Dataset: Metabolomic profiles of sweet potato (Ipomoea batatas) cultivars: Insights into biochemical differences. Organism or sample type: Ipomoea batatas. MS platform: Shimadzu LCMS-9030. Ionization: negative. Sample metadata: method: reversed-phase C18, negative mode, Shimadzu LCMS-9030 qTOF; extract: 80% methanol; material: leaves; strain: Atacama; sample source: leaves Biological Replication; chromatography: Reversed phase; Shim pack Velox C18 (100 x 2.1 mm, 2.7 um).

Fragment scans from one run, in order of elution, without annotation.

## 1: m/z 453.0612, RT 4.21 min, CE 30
116.051:4 135.045:5 142.067:2 159.093:3 161.024:9 192.043:6 193.050:9 203.083:58 244.156:32 249.080:4 329.223:10 373.214:100

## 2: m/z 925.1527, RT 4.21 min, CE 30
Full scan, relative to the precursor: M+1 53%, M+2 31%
329.068:31 409.025:100

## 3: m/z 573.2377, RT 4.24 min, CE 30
132.022:4 133.028:7 135.043:6 160.943:4 161.024:100 179.036:20 203.037:8 251.059:3 299.023:4 365.089:5 383.103:4 493.302:10 529.175:9

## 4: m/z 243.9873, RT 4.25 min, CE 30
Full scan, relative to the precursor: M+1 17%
214.028:55 226.025:58 227.033:55 242.022:100

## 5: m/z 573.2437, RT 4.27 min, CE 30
133.029:7 135.045:6 161.024:100 163.076:5 179.035:13 203.035:3 365.088:7 493.300:4 529.173:19

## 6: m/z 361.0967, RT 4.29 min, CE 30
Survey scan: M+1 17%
317.106:100

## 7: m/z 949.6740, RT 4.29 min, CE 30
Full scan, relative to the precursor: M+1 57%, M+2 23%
903.668:100 949.674:17

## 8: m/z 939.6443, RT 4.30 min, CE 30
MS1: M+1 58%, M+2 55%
283.832:1 939.646:100

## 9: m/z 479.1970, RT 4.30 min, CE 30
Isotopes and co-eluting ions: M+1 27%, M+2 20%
163.075:9 177.040:29 256.997:32 479.197:100

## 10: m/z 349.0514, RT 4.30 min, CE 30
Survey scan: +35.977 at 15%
157.027:6 174.002:22 201.997:24 202.034:22 216.057:8 234.023:100 247.032:26 250.055:18 262.055:23

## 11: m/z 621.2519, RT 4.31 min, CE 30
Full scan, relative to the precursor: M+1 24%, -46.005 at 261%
161.024:82 162.026:15 163.032:11 179.035:16 373.261:15 575.255:29 577.231:30 577.260:100

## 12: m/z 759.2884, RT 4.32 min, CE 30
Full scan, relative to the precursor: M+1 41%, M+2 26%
516.214:12 546.180:6 546.195:11 547.241:17 560.206:44 592.235:24 607.258:49 623.244:11 639.279:31 651.249:19 683.274:100 715.296:20

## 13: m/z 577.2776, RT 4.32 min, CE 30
131.036:13 149.046:24 161.024:100 179.036:19 191.056:17 281.065:10 531.279:20

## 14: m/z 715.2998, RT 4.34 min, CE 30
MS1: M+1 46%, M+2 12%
355.133:17 400.168:21 502.201:16 516.217:17 545.186:16 546.190:50 547.234:26 560.201:53 592.228:34 607.259:53 639.284:32 651.243:16 683.272:100 715.300:23

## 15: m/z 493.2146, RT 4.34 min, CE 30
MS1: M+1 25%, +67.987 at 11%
133.030:5 135.045:9 161.024:100 179.035:12 299.019:7 447.224:8 493.209:21

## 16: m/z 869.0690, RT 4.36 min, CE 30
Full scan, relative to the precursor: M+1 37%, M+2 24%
343.019:2 343.082:61 423.040:100 445.023:31

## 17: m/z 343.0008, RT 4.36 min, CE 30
242.023:21 254.023:11 270.017:26 285.041:28 298.008:9 301.197:9 313.036:100

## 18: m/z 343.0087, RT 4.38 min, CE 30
226.029:9 242.021:20 254.020:14 257.048:7 265.255:5 269.045:5 270.018:23 285.040:18 298.011:13 313.035:100

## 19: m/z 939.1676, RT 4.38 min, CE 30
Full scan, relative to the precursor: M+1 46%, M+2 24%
343.083:21 423.040:100

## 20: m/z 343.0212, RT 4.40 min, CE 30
242.022:18 254.023:20 257.047:9 269.049:12 270.020:17 285.040:12 298.012:11 313.035:100

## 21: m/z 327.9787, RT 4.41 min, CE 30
242.022:100 270.015:50 313.036:49

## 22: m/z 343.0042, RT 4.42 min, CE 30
242.022:24 254.022:18 257.046:16 270.017:27 285.040:14 298.016:20 313.036:100 314.011:9 328.056:15

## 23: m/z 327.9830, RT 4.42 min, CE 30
242.024:100 270.013:55 313.034:75

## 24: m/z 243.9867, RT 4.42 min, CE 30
149.008:71 182.039:43 198.030:32 213.058:34 227.033:64 242.023:100

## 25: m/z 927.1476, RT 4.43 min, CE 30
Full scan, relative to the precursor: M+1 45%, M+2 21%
210.463:3 343.083:40 423.041:100

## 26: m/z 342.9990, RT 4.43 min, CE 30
242.024:12 257.045:14 269.046:14 270.017:19 285.042:21 292.910:8 298.012:12 313.035:100 328.059:17

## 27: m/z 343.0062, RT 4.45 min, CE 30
226.024:6 254.023:6 257.047:13 269.048:18 270.016:12 285.042:14 298.010:9 313.035:100 328.057:5

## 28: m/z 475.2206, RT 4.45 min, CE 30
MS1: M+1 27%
188.048:100 351.078:45

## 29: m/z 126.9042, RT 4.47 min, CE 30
126.905:100

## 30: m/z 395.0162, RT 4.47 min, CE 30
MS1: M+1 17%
121.028:16 165.019:61 191.058:12 271.027:20 283.026:76 285.030:55 298.050:100 300.028:45 300.055:70 315.052:91

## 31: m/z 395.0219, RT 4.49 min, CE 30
165.019:57 255.028:14 283.025:59 285.031:23 298.047:100 300.028:16 300.053:37 313.071:15 315.050:29 315.078:16

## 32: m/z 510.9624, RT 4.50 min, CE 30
313.035:23 318.919:9 372.968:6 415.982:9 431.005:100 445.789:4

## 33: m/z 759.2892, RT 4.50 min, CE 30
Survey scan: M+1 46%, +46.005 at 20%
560.202:57 592.234:20 607.260:20 639.282:36 683.274:100 715.293:39

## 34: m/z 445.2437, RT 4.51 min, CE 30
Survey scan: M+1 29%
161.026:100 411.256:87

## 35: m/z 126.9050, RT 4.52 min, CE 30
126.905:100

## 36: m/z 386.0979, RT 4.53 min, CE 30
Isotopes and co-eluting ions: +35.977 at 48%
134.038:17 135.039:25 161.026:21 162.026:17 193.051:98 194.054:100

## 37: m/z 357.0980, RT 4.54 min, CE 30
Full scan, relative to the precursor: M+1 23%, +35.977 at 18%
133.030:26 150.033:19 192.041:17 193.050:100

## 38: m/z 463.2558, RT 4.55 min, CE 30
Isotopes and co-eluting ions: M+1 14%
271.024:14 300.029:100 301.034:16

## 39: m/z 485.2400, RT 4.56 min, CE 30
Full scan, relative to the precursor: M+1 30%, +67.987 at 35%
231.320:100

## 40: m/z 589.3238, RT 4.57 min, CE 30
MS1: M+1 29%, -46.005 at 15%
170.813:100

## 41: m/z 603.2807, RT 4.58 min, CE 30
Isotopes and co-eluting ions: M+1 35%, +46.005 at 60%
161.024:97 290.322:10 603.284:100

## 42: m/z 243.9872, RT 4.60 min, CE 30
226.027:28 242.021:100

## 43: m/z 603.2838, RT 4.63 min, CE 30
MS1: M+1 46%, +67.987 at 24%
161.025:84 173.048:12 340.941:11 603.283:100

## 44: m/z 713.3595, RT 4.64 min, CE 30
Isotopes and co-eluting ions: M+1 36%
507.276:14 713.362:100

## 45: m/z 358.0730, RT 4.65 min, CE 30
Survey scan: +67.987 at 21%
188.246:44 234.033:75 269.084:100

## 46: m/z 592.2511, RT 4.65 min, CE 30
161.024:100 162.028:35 592.251:40

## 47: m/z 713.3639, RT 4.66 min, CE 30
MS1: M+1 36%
507.281:18 713.362:100

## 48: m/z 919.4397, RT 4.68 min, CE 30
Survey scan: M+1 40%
110.503:8 919.441:100

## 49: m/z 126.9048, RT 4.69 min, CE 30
126.904:100

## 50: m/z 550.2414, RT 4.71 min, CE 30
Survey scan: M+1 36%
134.036:15 161.025:100 162.028:25 550.242:13

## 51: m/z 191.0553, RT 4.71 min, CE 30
105.669:100

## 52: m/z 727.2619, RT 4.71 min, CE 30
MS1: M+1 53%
285.124:55 489.843:15 591.225:58 607.258:100 651.247:63

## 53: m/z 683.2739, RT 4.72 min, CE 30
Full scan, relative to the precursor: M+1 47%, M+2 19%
249.168:15 285.125:54 565.248:52 607.256:100 651.250:65

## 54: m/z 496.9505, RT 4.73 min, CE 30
314.040:28 416.987:100

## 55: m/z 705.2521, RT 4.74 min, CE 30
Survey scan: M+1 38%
613.207:66 673.229:100

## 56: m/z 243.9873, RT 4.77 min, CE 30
214.028:72 242.019:100

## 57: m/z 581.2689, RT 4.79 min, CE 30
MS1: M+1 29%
300.282:40 350.466:27 535.423:100

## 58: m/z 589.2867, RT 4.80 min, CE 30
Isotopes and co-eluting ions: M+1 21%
289.180:100

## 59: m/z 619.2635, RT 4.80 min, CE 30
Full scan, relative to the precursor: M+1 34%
173.045:100

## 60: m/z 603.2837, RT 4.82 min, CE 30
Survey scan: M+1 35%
161.023:100 603.284:81

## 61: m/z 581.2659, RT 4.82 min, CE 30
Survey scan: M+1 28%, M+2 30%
285.124:100

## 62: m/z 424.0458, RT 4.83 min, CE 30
314.041:33 329.064:100 337.059:38 344.084:36

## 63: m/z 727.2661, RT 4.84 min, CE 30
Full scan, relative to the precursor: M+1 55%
285.127:51 547.234:39 565.245:32 607.258:89 651.249:100

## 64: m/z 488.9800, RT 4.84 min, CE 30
161.022:15 314.046:59 329.068:100 409.024:28

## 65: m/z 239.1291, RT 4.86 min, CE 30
139.039:100

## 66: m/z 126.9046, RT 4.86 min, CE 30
126.904:100

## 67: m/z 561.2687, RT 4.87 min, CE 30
161.023:100 179.037:23 191.058:24 353.089:38 561.269:71

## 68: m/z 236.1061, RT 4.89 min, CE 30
101.941:29 148.052:40 177.092:100

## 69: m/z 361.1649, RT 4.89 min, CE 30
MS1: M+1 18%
220.148:30 221.155:81 236.104:100

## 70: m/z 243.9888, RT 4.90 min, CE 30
242.023:100

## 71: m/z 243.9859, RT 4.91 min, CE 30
149.004:100 226.027:92 227.039:71 242.021:87

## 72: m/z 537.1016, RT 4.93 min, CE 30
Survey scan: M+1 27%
375.070:100

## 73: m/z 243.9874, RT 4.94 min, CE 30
165.016:99 214.025:52 242.024:100

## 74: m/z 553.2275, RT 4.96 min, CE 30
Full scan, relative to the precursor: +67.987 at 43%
126.999:100 139.001:100
